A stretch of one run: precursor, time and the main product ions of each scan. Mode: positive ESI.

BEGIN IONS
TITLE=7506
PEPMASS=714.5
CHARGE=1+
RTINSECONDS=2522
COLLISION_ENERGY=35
573.5 100
END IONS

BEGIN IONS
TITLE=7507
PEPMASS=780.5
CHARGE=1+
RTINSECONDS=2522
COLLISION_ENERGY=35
721.3 29
686.3 30
639.1 38
597.5 82
549.2 19
548.2 32
520.4 100
519.1 63
518.1 72
501.3 85
500.4 53
472.2 19
457.2 41
455.3 26
END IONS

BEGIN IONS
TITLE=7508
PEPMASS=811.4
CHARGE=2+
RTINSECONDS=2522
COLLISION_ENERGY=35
1222.6 6
1166.6 4
1165.6 15
1164.7 8
1066.4 7
794.4 5
793.5 9
788.5 21
737.9 4
736.9 100
722.9 12
681.1 15
680.2 47
666.2 14
END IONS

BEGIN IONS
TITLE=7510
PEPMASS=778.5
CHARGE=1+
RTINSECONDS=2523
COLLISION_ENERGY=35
669.9 8
636.3 6
583.3 5
577.5 12
518.4 41
500.2 100
END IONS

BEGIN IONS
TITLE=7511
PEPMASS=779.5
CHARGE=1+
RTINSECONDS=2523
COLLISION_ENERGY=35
737.1 5
733.4 7
658.2 5
644.3 6
616.9 6
596.3 4
573.1 3
519.5 19
518.4 81
505.8 4
504.1 2
501.3 38
500.4 100
498.2 5
END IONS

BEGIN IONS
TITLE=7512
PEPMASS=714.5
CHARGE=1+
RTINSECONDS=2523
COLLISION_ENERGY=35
573.4 100
END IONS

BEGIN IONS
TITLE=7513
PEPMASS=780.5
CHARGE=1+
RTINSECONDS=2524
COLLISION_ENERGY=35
761.4 23
721.4 86
718.1 31
595.2 28
558.7 53
520.3 59
519.3 59
502.4 100
501.5 52
500.7 74
471.4 17
455.2 36
443.3 32
442.6 20
END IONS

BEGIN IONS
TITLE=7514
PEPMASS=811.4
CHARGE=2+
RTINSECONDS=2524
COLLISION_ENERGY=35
1222.6 7
1166.6 7
1165.5 14
1164.5 6
1066.4 5
1065.4 4
793.6 6
788.4 19
736.9 100
728.1 5
722.8 12
680.8 11
680.2 40
666.4 13
END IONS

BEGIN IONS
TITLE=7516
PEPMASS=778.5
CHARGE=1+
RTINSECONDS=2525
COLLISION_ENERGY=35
637.7 17
595.1 28
518.2 71
505.6 6
500.3 100
489.3 10
END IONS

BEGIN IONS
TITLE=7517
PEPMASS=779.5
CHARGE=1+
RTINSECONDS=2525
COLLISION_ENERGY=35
745.5 11
595.4 2
580.1 13
519.4 29
518.2 55
501.2 31
500.3 100
497.7 8
485.1 2
456.3 6
455.0 19
449.9 10
342.2 6
END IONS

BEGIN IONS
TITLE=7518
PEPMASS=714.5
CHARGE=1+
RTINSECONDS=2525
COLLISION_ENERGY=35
573.4 100
END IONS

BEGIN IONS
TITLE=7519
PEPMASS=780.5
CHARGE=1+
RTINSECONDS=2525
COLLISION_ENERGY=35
762.5 24
739.5 41
724.5 83
697.4 38
601.2 25
600.3 24
597.8 36
591.7 48
520.6 48
518.3 23
502.6 100
501.4 95
500.5 75
457.3 52
END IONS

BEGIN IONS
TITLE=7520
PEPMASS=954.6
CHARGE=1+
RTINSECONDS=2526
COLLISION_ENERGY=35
911.7 55
870.7 38
675.2 28
553.5 100
END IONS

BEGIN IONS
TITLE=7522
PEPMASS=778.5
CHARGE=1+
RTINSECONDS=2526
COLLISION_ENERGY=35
595.3 11
573.4 6
518.2 24
500.4 100
455.3 2
END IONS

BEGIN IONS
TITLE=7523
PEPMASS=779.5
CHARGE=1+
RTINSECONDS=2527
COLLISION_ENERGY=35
757.6 15
596.7 6
595.5 28
519.3 35
518.4 14
501.4 45
500.2 100
441.9 13
END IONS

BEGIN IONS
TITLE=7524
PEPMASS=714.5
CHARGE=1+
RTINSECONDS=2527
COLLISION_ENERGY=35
573.4 100
END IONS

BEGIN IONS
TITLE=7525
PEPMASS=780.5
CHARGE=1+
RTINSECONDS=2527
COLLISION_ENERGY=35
721.4 69
682.6 44
625.1 22
597.5 32
595.5 29
523.9 23
520.6 35
519.5 98
518.8 56
501.5 100
500.6 66
495.0 24
455.3 53
442.3 25
END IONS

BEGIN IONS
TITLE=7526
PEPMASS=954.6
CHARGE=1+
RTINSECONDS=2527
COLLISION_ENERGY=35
936.5 9
904.4 60
868.3 61
846.5 39
837.8 42
567.5 100
531.4 37
366.4 28
338.3 34
END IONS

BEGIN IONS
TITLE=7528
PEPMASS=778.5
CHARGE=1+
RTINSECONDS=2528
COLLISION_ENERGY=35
590.1 18
518.5 100
500.3 92
249.5 22
END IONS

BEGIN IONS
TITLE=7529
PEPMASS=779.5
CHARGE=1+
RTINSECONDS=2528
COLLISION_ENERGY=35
595.4 16
519.4 9
518.3 93
515.4 4
501.3 34
500.2 100
471.5 4
455.3 6
444.4 4
441.3 4
END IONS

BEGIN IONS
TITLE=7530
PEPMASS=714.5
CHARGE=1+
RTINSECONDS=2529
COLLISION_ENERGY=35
573.5 100
END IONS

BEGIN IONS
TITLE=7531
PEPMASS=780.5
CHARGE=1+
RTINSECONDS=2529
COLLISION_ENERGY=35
765.3 19
762.4 9
724.7 72
721.5 19
617.8 7
597.7 43
543.6 12
519.2 20
504.5 14
502.3 53
501.4 100
500.3 47
443.6 25
305.3 18
END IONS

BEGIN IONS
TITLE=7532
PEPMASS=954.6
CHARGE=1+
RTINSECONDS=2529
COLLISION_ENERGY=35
922.4 11
882.2 67
880.5 44
799.9 100
675.4 87
553.5 76
539.7 22
END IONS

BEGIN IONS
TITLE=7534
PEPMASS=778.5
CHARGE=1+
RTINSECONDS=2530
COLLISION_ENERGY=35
522.0 11
518.4 100
500.4 80
471.2 12
END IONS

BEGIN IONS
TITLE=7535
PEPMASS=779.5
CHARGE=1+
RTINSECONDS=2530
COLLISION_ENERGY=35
697.3 9
596.8 7
596.0 7
519.3 8
518.4 65
501.5 11
500.3 100
449.0 7
317.3 4
END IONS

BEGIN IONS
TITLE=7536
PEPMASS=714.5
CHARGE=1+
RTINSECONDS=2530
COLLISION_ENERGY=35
573.4 100
END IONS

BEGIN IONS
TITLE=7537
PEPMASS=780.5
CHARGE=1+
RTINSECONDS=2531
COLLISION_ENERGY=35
671.8 19
620.1 16
608.4 14
607.6 16
597.4 25
596.7 18
520.3 18
519.4 57
518.7 45
502.5 20
501.5 100
500.4 45
455.3 16
423.3 18
END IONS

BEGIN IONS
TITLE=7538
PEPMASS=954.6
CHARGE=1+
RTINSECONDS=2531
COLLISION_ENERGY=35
937.2 27
936.5 32
862.6 41
861.2 22
771.6 43
743.6 100
682.4 6
445.2 13
433.4 11
314.9 18
END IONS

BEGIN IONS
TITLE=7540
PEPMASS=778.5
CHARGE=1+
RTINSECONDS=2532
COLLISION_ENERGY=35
734.9 5
595.4 9
566.1 15
518.2 92
500.4 100
335.2 25
331.4 13
END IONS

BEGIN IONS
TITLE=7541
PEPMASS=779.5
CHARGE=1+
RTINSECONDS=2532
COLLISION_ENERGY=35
595.4 12
518.2 34
501.5 29
500.5 100
475.2 6
END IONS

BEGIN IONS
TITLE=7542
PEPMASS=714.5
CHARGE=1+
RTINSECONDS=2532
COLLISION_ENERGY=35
573.3 100
END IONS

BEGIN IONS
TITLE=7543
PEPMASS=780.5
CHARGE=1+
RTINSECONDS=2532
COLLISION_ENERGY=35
721.1 8
697.0 7
639.7 8
596.7 18
520.3 31
519.4 36
518.4 22
502.3 34
501.4 100
500.5 36
455.4 12
419.3 15
374.3 25
300.9 11
END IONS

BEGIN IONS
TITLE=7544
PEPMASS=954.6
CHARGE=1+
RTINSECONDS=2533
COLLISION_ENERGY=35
936.6 64
880.2 100
831.3 79
660.7 62
659.2 45
613.4 53
516.4 22
END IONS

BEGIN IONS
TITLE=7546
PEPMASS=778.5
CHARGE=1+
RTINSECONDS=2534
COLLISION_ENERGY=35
595.2 5
518.4 100
500.3 66
421.3 14
356.3 2
END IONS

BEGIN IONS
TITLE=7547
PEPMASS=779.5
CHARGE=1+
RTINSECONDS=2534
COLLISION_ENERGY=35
658.9 8
595.2 6
575.6 3
519.2 13
518.2 42
501.5 14
500.3 100
439.3 6
353.3 6
END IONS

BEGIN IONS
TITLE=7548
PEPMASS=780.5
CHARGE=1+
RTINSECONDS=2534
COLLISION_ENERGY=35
721.3 13
697.3 21
682.4 7
639.7 5
595.3 16
520.3 43
519.4 88
518.2 22
516.5 20
501.4 34
500.5 100
455.2 19
442.4 10
426.2 10
END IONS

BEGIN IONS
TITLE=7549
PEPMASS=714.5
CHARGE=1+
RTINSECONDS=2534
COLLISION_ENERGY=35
573.3 100
END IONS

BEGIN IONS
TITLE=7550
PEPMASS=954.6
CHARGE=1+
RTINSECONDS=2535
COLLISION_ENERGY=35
936.7 17
920.6 14
892.2 21
879.3 16
851.4 52
843.8 14
698.2 24
646.3 72
595.8 100
499.1 31
END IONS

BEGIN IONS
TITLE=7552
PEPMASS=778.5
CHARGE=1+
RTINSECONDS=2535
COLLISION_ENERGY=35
759.8 6
756.9 3
636.5 4
595.6 2
518.3 60
500.3 100
END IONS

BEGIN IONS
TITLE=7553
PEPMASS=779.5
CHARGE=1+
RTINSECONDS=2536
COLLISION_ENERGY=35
762.2 6
637.1 3
596.4 2
595.6 11
576.6 4
519.4 22
518.2 68
501.4 28
500.3 100
455.4 5
441.3 3
318.0 3
END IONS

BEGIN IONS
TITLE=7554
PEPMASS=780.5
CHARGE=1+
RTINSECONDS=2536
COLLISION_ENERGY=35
721.5 30
697.4 19
682.3 38
655.5 16
639.8 26
520.5 51
519.2 24
505.1 22
502.2 100
501.2 99
500.3 55
478.6 24
443.3 21
434.2 25
END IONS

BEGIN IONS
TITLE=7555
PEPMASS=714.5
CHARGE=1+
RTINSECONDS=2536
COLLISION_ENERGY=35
573.3 100
END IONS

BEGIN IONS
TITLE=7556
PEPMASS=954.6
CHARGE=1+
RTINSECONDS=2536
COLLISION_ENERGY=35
938.5 58
898.1 77
676.7 53
613.6 100
END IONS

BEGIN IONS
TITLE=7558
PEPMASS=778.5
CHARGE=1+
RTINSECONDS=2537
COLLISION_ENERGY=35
735.4 4
679.1 12
665.5 10
595.6 10
518.3 18
500.3 100
441.6 5
END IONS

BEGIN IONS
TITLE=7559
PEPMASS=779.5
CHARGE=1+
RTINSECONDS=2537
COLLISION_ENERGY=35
681.2 12
599.2 11
539.3 11
519.3 16
518.4 95
501.6 20
500.4 100
442.5 7
END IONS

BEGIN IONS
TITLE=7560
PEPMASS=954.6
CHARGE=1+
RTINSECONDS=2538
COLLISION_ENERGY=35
936.8 11
740.0 18
700.7 21
698.8 15
694.0 13
682.8 24
676.2 100
646.1 22
613.4 59
467.0 16
437.5 39
333.4 26
END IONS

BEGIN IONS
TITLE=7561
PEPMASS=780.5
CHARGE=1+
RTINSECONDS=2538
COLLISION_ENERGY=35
762.7 7
721.4 5
677.4 8
652.3 7
597.7 15
597.0 9
519.4 54
518.0 4
502.4 41
501.3 100
500.3 26
444.4 15
END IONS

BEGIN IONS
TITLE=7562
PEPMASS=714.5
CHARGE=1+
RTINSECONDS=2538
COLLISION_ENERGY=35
573.4 100
END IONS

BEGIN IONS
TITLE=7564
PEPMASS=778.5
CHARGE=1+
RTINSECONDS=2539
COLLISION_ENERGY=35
595.5 67
518.4 24
500.4 100
445.3 29
441.1 11
227.1 13
END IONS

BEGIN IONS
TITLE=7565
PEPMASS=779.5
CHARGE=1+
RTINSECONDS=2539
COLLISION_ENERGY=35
761.5 7
747.3 17
714.5 14
643.3 3
600.4 4
596.4 4
595.5 10
519.2 44
518.3 100
501.2 36
500.2 98
329.0 8
END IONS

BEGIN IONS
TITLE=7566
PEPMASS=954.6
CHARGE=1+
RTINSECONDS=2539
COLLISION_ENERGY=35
895.5 60
873.6 31
792.4 27
733.4 43
697.7 63
676.1 73
660.0 100
519.1 24
333.2 95
324.1 19
END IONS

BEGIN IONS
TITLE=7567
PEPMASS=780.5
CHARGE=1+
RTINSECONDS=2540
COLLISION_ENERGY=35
724.4 37
650.2 16
639.4 8
632.2 15
595.5 22
575.9 26
520.3 76
519.5 51
518.3 58
502.3 52
501.3 89
500.3 100
445.3 9
361.3 17
END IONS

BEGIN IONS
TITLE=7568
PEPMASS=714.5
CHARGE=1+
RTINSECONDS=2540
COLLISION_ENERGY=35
573.4 100
END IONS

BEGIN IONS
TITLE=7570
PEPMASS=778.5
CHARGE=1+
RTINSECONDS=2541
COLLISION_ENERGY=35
518.3 21
500.2 100
408.3 3
END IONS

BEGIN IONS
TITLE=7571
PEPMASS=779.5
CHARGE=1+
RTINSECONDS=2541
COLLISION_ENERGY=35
681.5 4
655.5 3
645.6 3
596.5 3
595.6 14
519.3 7
518.3 43
501.2 32
500.3 100
442.4 5
374.4 5
299.0 3
END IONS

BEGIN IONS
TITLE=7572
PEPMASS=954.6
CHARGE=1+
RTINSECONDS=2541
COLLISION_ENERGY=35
910.6 14
792.3 51
734.3 100
676.4 25
675.4 19
672.7 8
658.2 27
633.2 86
543.6 18
534.9 54
335.3 19
END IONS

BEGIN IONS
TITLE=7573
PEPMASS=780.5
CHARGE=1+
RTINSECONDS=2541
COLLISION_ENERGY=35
721.4 18
557.5 9
520.5 10
519.2 46
518.2 7
502.5 39
501.4 100
500.4 30
488.4 17
476.4 7
475.0 13
455.5 7
442.2 12
276.1 8
END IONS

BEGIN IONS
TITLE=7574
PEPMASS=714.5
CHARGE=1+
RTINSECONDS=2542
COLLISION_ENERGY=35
573.4 100
END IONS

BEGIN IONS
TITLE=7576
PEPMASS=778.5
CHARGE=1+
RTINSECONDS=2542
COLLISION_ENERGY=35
518.3 40
500.3 100
END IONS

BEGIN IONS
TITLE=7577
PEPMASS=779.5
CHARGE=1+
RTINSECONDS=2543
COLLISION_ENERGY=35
735.3 27
705.6 10
617.2 12
519.2 6
518.1 20
501.4 100
500.3 52
END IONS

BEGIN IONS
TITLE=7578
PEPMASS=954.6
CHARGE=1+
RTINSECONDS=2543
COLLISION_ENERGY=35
853.4 100
777.0 14
731.5 15
714.2 17
676.3 28
END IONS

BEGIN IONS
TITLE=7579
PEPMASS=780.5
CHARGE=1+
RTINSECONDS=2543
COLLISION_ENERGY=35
721.4 13
659.7 38
597.4 35
519.5 44
518.7 64
502.2 56
501.4 100
500.4 47
499.7 23
457.2 13
442.6 19
441.2 13
399.2 15
397.4 14
END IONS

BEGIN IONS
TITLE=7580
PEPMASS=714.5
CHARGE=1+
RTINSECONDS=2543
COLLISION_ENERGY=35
573.4 100
END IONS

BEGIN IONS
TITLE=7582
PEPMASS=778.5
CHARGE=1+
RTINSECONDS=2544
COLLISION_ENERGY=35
637.3 5
595.3 6
551.3 17
518.2 39
500.3 100
END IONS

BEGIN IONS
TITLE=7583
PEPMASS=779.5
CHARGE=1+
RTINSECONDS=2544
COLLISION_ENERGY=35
735.6 4
613.6 3
596.6 13
595.5 17
519.3 36
518.3 64
501.4 19
500.3 100
407.3 2
END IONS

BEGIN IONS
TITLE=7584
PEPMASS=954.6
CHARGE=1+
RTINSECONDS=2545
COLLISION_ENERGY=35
819.8 46
698.4 37
697.1 100
665.4 50
613.7 36
595.6 67
589.0 93
END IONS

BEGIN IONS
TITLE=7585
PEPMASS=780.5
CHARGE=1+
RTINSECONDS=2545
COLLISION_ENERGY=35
721.4 8
693.5 11
597.7 13
595.4 18
552.4 11
519.3 79
502.2 26
501.3 100
500.3 75
475.9 14
464.5 21
455.3 40
371.5 12
297.3 25
END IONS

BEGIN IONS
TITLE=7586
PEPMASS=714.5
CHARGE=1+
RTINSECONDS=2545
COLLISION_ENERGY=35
573.5 100
572.9 9
END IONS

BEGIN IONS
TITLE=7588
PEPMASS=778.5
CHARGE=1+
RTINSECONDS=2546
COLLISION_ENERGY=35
742.2 11
585.6 16
518.3 8
500.3 100
END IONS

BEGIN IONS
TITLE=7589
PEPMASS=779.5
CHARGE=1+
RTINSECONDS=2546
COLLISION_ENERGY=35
735.4 2
596.7 6
595.5 8
519.4 21
518.4 61
501.4 92
500.5 100
455.0 3
END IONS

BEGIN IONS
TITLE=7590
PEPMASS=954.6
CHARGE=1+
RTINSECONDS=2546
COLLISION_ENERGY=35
937.3 81
613.8 100
443.5 31
END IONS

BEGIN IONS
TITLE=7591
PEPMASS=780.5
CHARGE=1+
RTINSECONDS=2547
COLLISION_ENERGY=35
721.4 16
697.3 12
655.6 18
608.0 9
597.4 13
595.3 13
520.4 85
519.2 67
518.2 26
504.4 11
502.4 26
501.4 75
500.3 100
442.3 10
END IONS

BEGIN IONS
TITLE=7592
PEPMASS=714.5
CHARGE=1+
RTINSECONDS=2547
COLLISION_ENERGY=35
573.4 100
END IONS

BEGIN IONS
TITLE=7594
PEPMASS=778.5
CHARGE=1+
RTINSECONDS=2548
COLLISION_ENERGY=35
624.3 12
595.4 28
518.2 69
500.4 100
488.8 14
END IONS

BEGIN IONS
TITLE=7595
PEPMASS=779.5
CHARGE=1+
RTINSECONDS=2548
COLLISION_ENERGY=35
596.5 6
595.4 6
519.2 8
518.3 38
501.3 18
500.3 100
END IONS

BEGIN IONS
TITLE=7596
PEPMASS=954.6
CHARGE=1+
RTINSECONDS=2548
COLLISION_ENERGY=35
936.6 99
638.8 34
620.5 26
613.4 32
513.1 32
353.3 100
333.2 76
END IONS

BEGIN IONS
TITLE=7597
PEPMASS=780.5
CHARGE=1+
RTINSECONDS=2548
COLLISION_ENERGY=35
757.1 26
618.0 30
596.6 50
520.5 33
519.6 44
518.9 100
518.1 52
502.4 33
501.7 72
500.4 86
464.7 5
445.0 14
388.1 15
313.6 24
END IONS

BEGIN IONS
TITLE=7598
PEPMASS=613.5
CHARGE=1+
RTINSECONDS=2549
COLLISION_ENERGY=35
595.4 100
577.4 6
557.3 11
543.4 7
539.5 23
529.4 7
521.4 43
503.3 23
489.3 11
475.4 7
448.1 13
341.3 7
337.3 9
335.3 8
END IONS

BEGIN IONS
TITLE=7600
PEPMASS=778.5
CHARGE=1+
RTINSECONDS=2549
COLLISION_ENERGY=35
595.4 31
518.4 100
500.6 70
406.3 22
END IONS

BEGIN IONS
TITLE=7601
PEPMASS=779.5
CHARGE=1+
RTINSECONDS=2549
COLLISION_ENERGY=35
747.2 14
596.7 3
519.1 44
518.2 77
501.5 81
500.3 100
441.3 7
END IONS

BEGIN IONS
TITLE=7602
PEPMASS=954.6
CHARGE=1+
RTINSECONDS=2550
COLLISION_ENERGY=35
809.3 24
791.3 31
783.5 22
676.4 30
595.8 100
408.7 22
383.2 48
END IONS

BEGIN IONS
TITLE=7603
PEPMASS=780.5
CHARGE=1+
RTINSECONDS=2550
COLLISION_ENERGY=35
622.5 21
615.3 26
596.5 15
573.2 6
549.5 6
520.4 65
519.5 55
505.5 9
502.1 33
501.3 100
500.4 13
425.6 14
END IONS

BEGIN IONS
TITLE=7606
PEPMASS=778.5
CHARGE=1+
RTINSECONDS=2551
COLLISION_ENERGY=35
595.3 15
573.6 3
518.4 59
500.4 100
END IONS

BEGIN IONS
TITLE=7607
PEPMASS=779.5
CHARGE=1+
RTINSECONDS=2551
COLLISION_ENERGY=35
762.2 5
701.9 3
596.4 13
595.4 15
519.4 9
518.3 51
501.3 30
500.2 100
END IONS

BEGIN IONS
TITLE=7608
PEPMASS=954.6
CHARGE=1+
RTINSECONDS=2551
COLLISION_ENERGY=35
889.3 70
744.3 23
711.4 100
613.4 31
549.6 50
END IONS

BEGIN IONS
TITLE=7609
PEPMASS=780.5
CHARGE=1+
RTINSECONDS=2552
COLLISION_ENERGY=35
736.1 22
721.3 43
595.8 54
520.1 39
519.4 100
518.2 6
504.5 42
502.3 89
501.2 48
500.4 71
457.4 16
368.6 8
319.2 19
END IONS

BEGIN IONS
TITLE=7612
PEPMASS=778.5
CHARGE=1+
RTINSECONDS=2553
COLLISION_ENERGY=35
637.6 5
595.5 16
518.4 60
503.8 2
500.4 100
END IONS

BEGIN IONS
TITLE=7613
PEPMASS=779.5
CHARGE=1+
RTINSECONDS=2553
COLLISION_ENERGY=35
595.2 7
521.8 15
519.5 9
518.5 94
501.3 63
500.3 100
499.2 4
482.4 9
455.5 4
365.1 10
END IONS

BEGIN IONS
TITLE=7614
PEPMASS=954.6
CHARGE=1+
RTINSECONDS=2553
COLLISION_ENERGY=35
613.2 100
595.5 13
578.1 31
353.3 70
END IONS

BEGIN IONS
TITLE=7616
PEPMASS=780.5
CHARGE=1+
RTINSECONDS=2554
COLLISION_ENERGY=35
704.2 6
688.3 6
637.7 7
595.9 8
578.1 7
520.3 23
519.3 48
518.3 24
502.5 20
501.4 100
500.3 8
478.7 6
441.2 10
396.4 8
END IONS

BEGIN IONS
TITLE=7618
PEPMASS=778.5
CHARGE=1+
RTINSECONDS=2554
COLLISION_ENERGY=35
750.8 23
595.4 6
518.3 34
500.3 100
313.3 8
END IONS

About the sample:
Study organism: Spinacia oleracea
Acquired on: LTQ-FT (Thermo Fisher Scientific)
Sample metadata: cultivar: Kanaji; tissue: leaf; organism: Spinacia oleracea
Study: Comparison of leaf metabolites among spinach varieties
